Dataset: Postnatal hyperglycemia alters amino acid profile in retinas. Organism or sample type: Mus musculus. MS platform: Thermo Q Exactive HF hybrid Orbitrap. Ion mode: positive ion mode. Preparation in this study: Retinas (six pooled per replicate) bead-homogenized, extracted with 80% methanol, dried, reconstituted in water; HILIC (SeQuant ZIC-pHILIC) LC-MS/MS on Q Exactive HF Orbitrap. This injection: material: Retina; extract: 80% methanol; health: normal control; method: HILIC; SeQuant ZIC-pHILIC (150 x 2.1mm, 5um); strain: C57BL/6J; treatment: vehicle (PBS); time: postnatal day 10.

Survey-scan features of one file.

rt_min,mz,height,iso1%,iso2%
8.80,104.0130,4.2e4,-,-
8.82,118.1092,3.5e5,-,-
8.82,144.1018,3.9e4,-,-
8.85,118.1092,3.4e5,-,-
8.85,194.0841,1.0e5,-,-
8.85,435.1481,7.3e4,-,-
8.85,202.0422,5.8e4,-,-
8.85,124.0749,5.5e4,-,-
8.85,216.1227,5.3e4,-,-
8.85,131.0833,4.9e4,-,-
8.85,170.0516,4.5e4,-,-
8.85,254.1241,4.4e4,-,-
8.88,204.0864,2.5e5,-,-
8.88,244.0787,2.3e5,-,-
8.88,176.1278,1.2e5,-,-
8.88,156.0765,7.1e4,-,-
8.88,341.1736,6.6e4,-,-
8.88,473.1044,4.9e4,-,-
8.88,332.1923,4.7e4,-,-
8.88,118.1788,4.3e4,-,-
8.88,339.1756,4.3e4,-,-
8.88,288.2024,4.1e4,-,-
8.88,165.1263,4.0e4,-,-
8.90,222.0968,1.3e5,-,-
8.90,162.0498,1.3e5,-,-
8.90,257.0739,1.2e5,-,-
8.90,413.1774,1.1e5,-,-
8.90,212.1515,8.0e4,-,-
8.90,206.1021,7.5e4,-,-
8.90,188.0538,5.7e4,-,-
8.90,262.0907,4.7e4,-,-
8.90,306.1792,4.6e4,-,-
8.90,117.9936,4.4e4,-,-
8.90,140.0681,4.2e4,-,-
8.90,301.1106,3.7e4,-,-
8.92,72.0927,1.8e5,-,-
8.92,130.1136,1.4e5,-,-
8.92,270.1442,1.4e5,19,-
8.92,224.0583,1.0e5,-,-
8.92,313.0516,8.3e4,-,-
